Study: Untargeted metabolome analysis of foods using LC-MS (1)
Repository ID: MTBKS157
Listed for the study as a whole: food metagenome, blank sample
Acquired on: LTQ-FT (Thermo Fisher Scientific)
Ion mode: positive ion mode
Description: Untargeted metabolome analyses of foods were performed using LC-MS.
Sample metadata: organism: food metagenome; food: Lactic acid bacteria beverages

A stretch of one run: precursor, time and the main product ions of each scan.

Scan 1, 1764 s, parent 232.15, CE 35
m/z | Intensity
84.9161 | 0.289
172.9692 | 1.000

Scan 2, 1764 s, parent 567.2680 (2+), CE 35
m/z | Intensity
261.1742 | 0.053
331.2370 | 0.143
332.1387 | 0.105
333.4401 | 0.046
405.5000 | 0.060
424.3918 | 0.048
428.3691 | 0.051
444.4994 | 0.984
459.3967 | 0.961
468.3693 | 0.515
469.3269 | 0.040
477.5663 | 0.780
479.1880 | 0.100
486.4868 | 0.177
501.0843 | 0.080
506.8372 | 0.061
508.8138 | 0.050
523.3490 | 0.598
524.5054 | 0.091
540.5999 | 0.184
542.5882 | 0.073
549.2258 | 1.000
549.9550 | 0.119
553.4086 | 0.046
554.0137 | 0.053
555.4174 | 0.051
558.3188 | 0.861
640.9666 | 0.041
644.7615 | 0.112
666.1936 | 0.215
668.8459 | 0.040
670.8511 | 0.071
675.8203 | 0.111
695.7285 | 0.108
703.5596 | 0.042
954.7211 | 0.039

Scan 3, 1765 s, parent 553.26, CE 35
m/z | Intensity
229.0977 | 0.069
307.2179 | 0.210
337.3077 | 0.022
355.2411 | 0.029
492.0071 | 0.060
492.6981 | 0.025
494.9975 | 0.029
497.8667 | 0.025
503.1369 | 0.024
504.5768 | 0.034
507.1403 | 0.084
508.6714 | 0.028
511.9833 | 0.047
515.3647 | 0.045
517.3099 | 1.000
519.7296 | 0.067
520.5927 | 0.054
525.4045 | 0.071
526.3621 | 0.030
528.5016 | 0.033
531.8279 | 0.089
534.7833 | 0.107
535.4451 | 0.695
539.2894 | 0.021
540.4097 | 0.024
541.9411 | 0.052
543.9030 | 0.109

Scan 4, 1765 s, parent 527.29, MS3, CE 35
m/z | Intensity
167.6057 | 0.044
199.0530 | 0.035
201.0040 | 0.043
208.0122 | 0.082
215.1625 | 0.299
241.1984 | 0.022
252.1988 | 0.357
269.0207 | 0.335
270.1109 | 0.070
278.2470 | 0.061
296.1941 | 0.561
298.2293 | 1.000
313.2333 | 0.322
316.3171 | 0.125
409.4617 | 0.043
410.2966 | 0.065
426.7003 | 0.028
466.3129 | 0.193
473.1901 | 0.047
474.3220 | 0.174
483.0327 | 0.022
509.4660 | 0.282
510.2525 | 0.243

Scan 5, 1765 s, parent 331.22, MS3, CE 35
m/z | Intensity
211.0621 | 0.037
212.2207 | 0.028
213.1296 | 0.098
230.0924 | 0.458
231.3596 | 0.021
250.2615 | 0.037
252.1741 | 0.038
253.1921 | 0.055
269.1631 | 0.159
270.1855 | 0.250
278.0999 | 0.073
287.2017 | 0.170
296.2203 | 0.072
303.0681 | 0.078
313.1465 | 0.203
314.1258 | 1.000

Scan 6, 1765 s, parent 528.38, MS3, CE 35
m/z | Intensity
180.7956 | 0.022
182.2137 | 0.032
187.4735 | 0.045
195.0159 | 0.065
198.9960 | 0.036
199.9970 | 0.065
208.2381 | 0.143
213.4507 | 0.045
215.4229 | 0.416
216.2420 | 0.022
252.2032 | 0.413
253.3008 | 0.323
256.2991 | 0.030
268.8911 | 0.036
270.0722 | 0.230
270.9611 | 0.060
295.0672 | 0.043
296.0411 | 0.604
296.6628 | 0.219
297.2651 | 0.265
298.2722 | 0.405
299.1434 | 1.000
313.4279 | 0.181
314.3766 | 0.185
409.5349 | 0.067
410.1431 | 0.051
411.2847 | 0.428
426.0128 | 0.071
427.4227 | 0.202
466.6438 | 0.224
467.3836 | 0.242
468.3257 | 0.044
475.3138 | 0.206
493.1068 | 0.109
510.2142 | 0.481
511.3489 | 0.140

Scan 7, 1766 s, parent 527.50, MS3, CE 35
m/z | Intensity
181.1449 | 0.040
213.1054 | 0.084
215.2592 | 0.419
216.0572 | 0.027
225.0788 | 0.089
230.2430 | 0.048
241.0372 | 0.078
252.0845 | 0.383
253.2858 | 0.081
267.1396 | 0.042
269.0939 | 0.496
270.2529 | 0.137
280.2759 | 0.056
281.2185 | 0.054
296.1697 | 0.905
298.1548 | 1.000
299.1467 | 0.029
313.2192 | 0.503
314.1069 | 0.039
409.4764 | 0.166
410.3138 | 0.338
411.3684 | 0.042
427.3343 | 0.045
428.3654 | 0.134
447.5638 | 0.029
466.4719 | 0.088
474.2534 | 0.212
483.6542 | 0.025
492.6536 | 0.047
493.4515 | 0.042
509.0851 | 0.236
510.3764 | 0.219
511.5671 | 0.045

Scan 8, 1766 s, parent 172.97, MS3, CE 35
m/z | Intensity
84.8932 | 1.000
127.9779 | 0.026
154.3526 | 0.065
155.1394 | 0.047

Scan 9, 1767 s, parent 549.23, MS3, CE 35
m/z | Intensity
337.0716 | 0.097
390.1943 | 0.151
401.8052 | 0.330
444.3484 | 0.357
450.1635 | 0.060
459.2793 | 1.000
468.3312 | 0.383
494.4346 | 0.121
505.6508 | 0.080
509.8930 | 0.119
525.2892 | 0.218
530.9837 | 0.077

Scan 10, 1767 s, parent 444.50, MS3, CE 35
m/z | Intensity
233.0952 | 0.286
260.9172 | 0.605
279.0466 | 0.265
313.2384 | 1.000
423.4206 | 0.367
427.5581 | 0.165

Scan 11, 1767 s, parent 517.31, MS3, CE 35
m/z | Intensity
208.9425 | 0.030
307.2784 | 1.000
319.2105 | 0.044
337.2822 | 0.127
355.2845 | 0.278

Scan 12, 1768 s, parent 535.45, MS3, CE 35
m/z | Intensity
228.9964 | 0.076
231.4428 | 0.041
307.2953 | 0.316
337.3576 | 0.057
355.1721 | 0.052
373.3052 | 0.245
433.7579 | 0.028
444.8539 | 0.040
501.8632 | 0.084
502.8352 | 0.137
517.3039 | 1.000
523.9993 | 0.057

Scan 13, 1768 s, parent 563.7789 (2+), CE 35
m/z | Intensity
244.2068 | 0.311
382.7817 | 0.022
401.9172 | 0.027
440.8062 | 0.092
455.7770 | 0.116
461.2923 | 0.056
464.7327 | 0.044
473.8195 | 0.473
474.5451 | 0.091
481.8798 | 0.033
482.8773 | 0.609
483.9271 | 0.022
490.8289 | 0.075
491.8472 | 0.036
504.2833 | 0.442
531.7692 | 0.023
545.9905 | 0.119
554.7855 | 0.058
605.4259 | 0.081
623.4202 | 0.396
624.4387 | 0.035
637.4967 | 0.053
642.4849 | 0.024
663.5546 | 0.028
667.6284 | 0.047
703.5269 | 0.048
721.4380 | 0.107
764.2476 | 0.027
865.4520 | 0.246
866.5587 | 0.020
883.4546 | 1.000
884.4750 | 0.080

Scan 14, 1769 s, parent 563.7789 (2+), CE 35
m/z | Intensity
244.1716 | 0.509
409.7875 | 0.026
441.0645 | 0.093
455.7740 | 0.102
456.3839 | 0.039
461.0119 | 0.054
461.6403 | 0.044
464.9299 | 0.034
473.9824 | 0.836
481.8320 | 0.052
482.7878 | 0.770
483.4586 | 0.295
484.6656 | 0.028
491.1284 | 0.092
492.0544 | 0.098
504.2728 | 0.319
505.3331 | 0.054
536.7891 | 0.040
545.9708 | 0.192
551.7661 | 0.060
554.8442 | 0.099
555.5258 | 0.047
599.4605 | 0.027
605.3979 | 0.060
623.3487 | 0.362
624.4125 | 0.084
667.4819 | 0.076
668.4296 | 0.030
703.3652 | 0.055
721.4273 | 0.123
722.5925 | 0.077
865.4034 | 0.230
866.5278 | 0.110
883.4319 | 1.000
884.4065 | 0.408
946.5762 | 0.036

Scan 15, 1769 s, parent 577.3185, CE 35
m/z | Intensity
343.0999 | 0.040
359.2330 | 0.026
361.0889 | 0.040
371.1760 | 0.084
377.2272 | 0.045
389.0550 | 0.060
397.2899 | 0.024
405.9698 | 0.042
414.4658 | 0.021
424.1422 | 0.256
432.3821 | 0.069
442.2641 | 0.564
460.2441 | 1.000
523.4505 | 0.067
541.3660 | 0.186
559.4440 | 0.262
565.2638 | 0.051
567.6464 | 0.032

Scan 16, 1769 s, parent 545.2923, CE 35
m/z | Intensity
215.2453 | 0.029
216.2007 | 0.031
230.0645 | 0.089
231.1286 | 0.035
302.8900 | 0.026
316.2904 | 0.128
317.2438 | 0.138
331.1719 | 0.233
332.2541 | 0.159
484.3229 | 0.032
527.3494 | 0.554
528.4476 | 1.000
534.4306 | 0.022
535.4440 | 0.030

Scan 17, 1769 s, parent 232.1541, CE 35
m/z | Intensity
84.9395 | 0.299
172.9724 | 1.000

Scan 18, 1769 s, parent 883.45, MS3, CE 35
m/z | Intensity
372.3275 | 0.030
389.1244 | 0.039
407.4982 | 0.034
540.3160 | 0.027
552.6221 | 0.040
559.4294 | 0.067
637.4507 | 0.513
649.4894 | 0.034
667.4956 | 0.545
703.4677 | 0.036
829.8578 | 0.022
837.9847 | 0.024
845.3234 | 0.033
847.4077 | 0.115
865.4893 | 1.000

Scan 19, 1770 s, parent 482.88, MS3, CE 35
m/z | Intensity
162.7507 | 0.184
226.1335 | 0.140
244.2165 | 0.709
402.0057 | 0.143
409.6733 | 0.527
440.8947 | 0.066
443.0135 | 0.216
455.7927 | 0.042
461.3802 | 0.832
464.6763 | 0.386
473.6889 | 1.000
474.4162 | 0.181
476.7929 | 0.069

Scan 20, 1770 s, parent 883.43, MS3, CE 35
m/z | Intensity
504.5905 | 0.025
559.3809 | 0.108
637.4513 | 0.442
649.4487 | 0.077
667.3915 | 0.559
685.5802 | 0.028
703.4288 | 0.052
814.7380 | 0.022
829.6356 | 0.032
847.4606 | 0.194
865.4094 | 1.000

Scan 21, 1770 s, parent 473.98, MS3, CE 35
m/z | Intensity
199.0417 | 0.043
227.5049 | 0.102
244.1018 | 1.000
245.2630 | 0.115
344.1423 | 0.038
377.4309 | 0.041
389.5643 | 0.021
392.0459 | 0.039
400.8996 | 0.265
401.8327 | 0.163
441.2550 | 0.156
443.2901 | 0.336
444.3574 | 0.050
446.8365 | 0.086
455.7521 | 0.041
456.6575 | 0.060
464.8163 | 0.303

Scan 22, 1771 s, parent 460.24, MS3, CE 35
m/z | Intensity
242.1518 | 0.024
270.1866 | 0.021
272.2169 | 0.044
288.0803 | 0.021
341.3118 | 0.021
342.9634 | 0.051
359.3894 | 0.035
361.1183 | 0.035
406.2083 | 0.030
407.3120 | 0.025
414.2382 | 0.023
424.2982 | 0.516
432.2435 | 0.080
442.1741 | 1.000
442.8280 | 0.026

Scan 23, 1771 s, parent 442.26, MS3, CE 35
m/z | Intensity
254.1395 | 0.050
325.2230 | 0.081
343.0170 | 0.337
363.5151 | 0.024
379.5783 | 0.042
397.1955 | 0.160
406.1103 | 0.123
407.1903 | 0.128
414.2232 | 0.058
424.1953 | 1.000
425.2844 | 0.234

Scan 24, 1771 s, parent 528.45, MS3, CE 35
m/z | Intensity
181.2320 | 0.334
181.8480 | 0.063
199.0792 | 0.065
200.9585 | 0.051
209.4104 | 0.103
212.8803 | 0.127
214.4505 | 0.380
215.2806 | 0.182
229.9531 | 0.206
252.4684 | 0.731
253.2235 | 0.419
269.1225 | 0.369
270.1253 | 0.475
296.0417 | 0.883
297.2640 | 0.677
298.1916 | 0.690
299.1138 | 1.000
314.1415 | 0.522
316.2903 | 0.099
317.1397 | 0.132
376.9426 | 0.290
410.1890 | 0.151
465.3177 | 0.073
466.1652 | 0.297
467.3936 | 0.606
474.3020 | 0.056
475.3516 | 0.112
484.1838 | 0.232
493.2847 | 0.108
510.3952 | 0.659
511.3922 | 0.210

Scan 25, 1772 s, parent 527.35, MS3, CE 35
m/z | Intensity
169.0691 | 0.036
181.2290 | 0.073
195.1079 | 0.039
208.1263 | 0.059
212.9647 | 0.078
215.1348 | 0.197
225.3042 | 0.040
230.1416 | 0.077
252.2056 | 0.325
269.2094 | 0.340
270.1331 | 0.031
280.0768 | 0.034
296.1849 | 1.000
298.2842 | 0.758
313.1897 | 0.453
410.0234 | 0.144
410.6699 | 0.021
448.4196 | 0.025
465.4398 | 0.058
466.2172 | 0.084
474.2021 | 0.126
483.1913 | 0.030
491.3727 | 0.071
492.3835 | 0.081
509.3918 | 0.210
510.3442 | 0.098

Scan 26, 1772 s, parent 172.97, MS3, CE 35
m/z | Intensity
84.9478 | 1.000
154.9790 | 0.112

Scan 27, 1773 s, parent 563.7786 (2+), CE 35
m/z | Intensity
227.1151 | 0.023
244.1614 | 0.414
401.7576 | 0.030
440.9158 | 0.105
455.8629 | 0.112
461.2559 | 0.051
464.9490 | 0.041
473.9766 | 0.787
476.9013 | 0.029
481.8658 | 0.026
482.8383 | 0.709
490.8338 | 0.044
491.6769 | 0.026
504.2195 | 0.362
536.8151 | 0.028
545.7950 | 0.143
554.2419 | 0.050
555.0321 | 0.025
587.5043 | 0.022
605.3152 | 0.098
623.3118 | 0.331
637.3461 | 0.035
663.1522 | 0.025
666.6685 | 0.021
667.5062 | 0.072
702.8976 | 0.033
703.5579 | 0.103
721.3694 | 0.126
802.5419 | 0.022
847.2249 | 0.042
865.4329 | 0.284
883.4490 | 1.000
884.5018 | 0.126
946.4648 | 0.038
964.5089 | 0.028

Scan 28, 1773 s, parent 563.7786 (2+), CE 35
m/z | Intensity
227.0956 | 0.025
244.1150 | 0.465
401.6762 | 0.026
407.2292 | 0.020
441.1470 | 0.102
443.3619 | 0.021
455.9679 | 0.226
461.3013 | 0.060
464.7346 | 0.040
465.3625 | 0.030
473.7972 | 0.559
474.4349 | 0.294
482.1417 | 0.083
482.9649 | 1.000
484.0521 | 0.036
490.9822 | 0.059
504.2693 | 0.362
505.2751 | 0.076
537.0539 | 0.032
545.9452 | 0.104
554.9514 | 0.118
604.4077 | 0.022
605.3693 | 0.093
606.3960 | 0.027
623.3135 | 0.406
624.3991 | 0.061
667.3764 | 0.068
703.4235 | 0.078
704.3378 | 0.036
721.3433 | 0.143
722.1400 | 0.034
847.2245 | 0.023
865.4949 | 0.243
866.4194 | 0.095
883.4730 | 0.944
884.5151 | 0.425

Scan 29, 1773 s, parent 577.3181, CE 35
m/z | Intensity
272.0896 | 0.025
325.1261 | 0.035
343.1374 | 0.021
361.1841 | 0.042
371.3510 | 0.040
377.2459 | 0.045
389.2037 | 0.069
406.2417 | 0.059
424.1855 | 0.314
425.4370 | 0.023
432.2304 | 0.059
442.2065 | 0.470
460.2402 | 1.000
478.2381 | 0.027
504.4410 | 0.044
510.4964 | 0.020
523.3143 | 0.063
541.3481 | 0.164
547.1347 | 0.024
559.4297 | 0.193
567.2150 | 0.022

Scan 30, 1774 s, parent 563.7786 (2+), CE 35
m/z | Intensity
227.1226 | 0.043
244.2119 | 0.558
245.2155 | 0.073
402.1995 | 0.036
440.9834 | 0.122
455.9462 | 0.149
456.7427 | 0.060
461.3975 | 0.040
464.7630 | 0.058
465.3813 | 0.029
474.0185 | 1.000
474.8828 | 0.068
482.7920 | 0.721
483.4984 | 0.619
491.0682 | 0.082
504.2932 | 0.421
505.2819 | 0.145
546.0677 | 0.153
554.8376 | 0.272
555.5108 | 0.071
605.5096 | 0.070
606.4907 | 0.031
623.3493 | 0.410
624.3846 | 0.157
638.4735 | 0.033
667.5847 | 0.061
703.4888 | 0.067
704.4437 | 0.034
721.4932 | 0.079
722.4553 | 0.069
865.4749 | 0.212
866.4795 | 0.144
867.4037 | 0.063
883.4604 | 0.888
884.4808 | 0.516
885.5208 | 0.135

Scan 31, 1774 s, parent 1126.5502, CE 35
m/z | Intensity
504.3741 | 0.039
667.3972 | 0.020
802.5111 | 0.061
880.5648 | 0.346
892.6028 | 0.034
910.5780 | 0.719
928.4502 | 0.057
964.4481 | 0.038
1072.6777 | 0.028
1090.5466 | 0.200
1108.5909 | 1.000

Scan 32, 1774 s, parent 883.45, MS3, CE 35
m/z | Intensity
263.0000 | 0.021
559.3888 | 0.142
605.2617 | 0.030
637.3845 | 0.598
649.4942 | 0.108
667.4197 | 0.789
685.4349 | 0.039
703.3773 | 0.137
829.3810 | 0.051
847.3706 | 0.095
855.3089 | 0.051
865.5412 | 1.000

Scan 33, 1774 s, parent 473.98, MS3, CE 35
m/z | Intensity
244.1849 | 1.000
274.2157 | 0.079
344.3008 | 0.024
362.6623 | 0.062
377.1828 | 0.125
400.6581 | 0.100
407.3346 | 0.250
440.9167 | 0.070
441.5545 | 0.040
443.3683 | 0.548
447.0871 | 0.043
455.7339 | 0.247
464.8503 | 0.337

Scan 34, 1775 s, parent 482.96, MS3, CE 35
m/z | Intensity
180.5644 | 0.024
226.1654 | 0.025
227.0272 | 0.069
244.1608 | 1.000
245.2345 | 0.089
407.0897 | 0.078
409.9460 | 0.045
418.3592 | 0.025
426.1943 | 0.044
441.5364 | 0.062
443.2943 | 0.095
447.0891 | 0.047
461.2705 | 0.856
462.5327 | 0.059
464.7334 | 0.355
468.3778 | 0.055
473.7323 | 0.752
474.4904 | 0.205

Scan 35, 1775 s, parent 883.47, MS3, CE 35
m/z | Intensity
540.4688 | 0.032
587.1963 | 0.048
636.8814 | 0.083
637.5131 | 0.371
639.3555 | 0.024
649.5330 | 0.076
667.4559 | 0.622
685.5175 | 0.025
703.4202 | 0.081
704.0813 | 0.039
819.3453 | 0.020
829.8287 | 0.028
847.2701 | 0.131
855.5801 | 0.028
865.5100 | 1.000

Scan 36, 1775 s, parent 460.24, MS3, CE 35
m/z | Intensity
242.0846 | 0.023
272.1638 | 0.052
342.9991 | 0.035
361.1820 | 0.036
398.2329 | 0.029
406.0649 | 0.030
407.1861 | 0.028
414.1740 | 0.024
416.3788 | 0.020
424.2499 | 0.524
432.1485 | 0.063
442.2535 | 1.000

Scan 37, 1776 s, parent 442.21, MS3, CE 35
m/z | Intensity
206.9834 | 0.072
253.9548 | 0.032
272.1345 | 0.162
297.4430 | 0.033
308.3743 | 0.021
313.2161 | 0.028
324.7360 | 0.023
325.5820 | 0.058
341.4102 | 0.097
343.0282 | 0.321
370.3048 | 0.032
379.1631 | 0.115
389.1232 | 0.026
397.3770 | 0.094
398.2514 | 0.022
406.2284 | 0.138
406.9219 | 0.042
414.3195 | 0.092
424.2560 | 1.000
425.1238 | 0.200

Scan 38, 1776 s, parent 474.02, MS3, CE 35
m/z | Intensity
195.8645 | 0.024
227.2192 | 0.031
244.1248 | 1.000
245.2115 | 0.185
300.2790 | 0.060
426.4504 | 0.090
432.1957 | 0.157
440.7332 | 0.403
443.2687 | 0.380
444.2807 | 0.081
447.0842 | 0.045
456.1109 | 0.518
464.8774 | 0.099

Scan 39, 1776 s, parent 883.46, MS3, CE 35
m/z | Intensity
540.2561 | 0.049
559.3120 | 0.097
637.4106 | 0.620
649.3344 | 0.052
667.3899 | 0.614
685.5692 | 0.079
703.3439 | 0.143
829.3976 | 0.032
847.4204 | 0.069
865.5243 | 1.000

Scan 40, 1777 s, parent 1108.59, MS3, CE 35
m/z | Intensity
504.2838 | 0.180
542.4864 | 0.021
639.3359 | 0.081
648.6224 | 0.037
667.1284 | 0.075
667.7461 | 0.057
684.2207 | 0.022
802.4982 | 0.139
861.9503 | 0.041
868.1383 | 0.024
880.5406 | 0.423
892.6073 | 0.035
910.6699 | 1.000
1090.4779 | 0.221
1091.9509 | 0.070
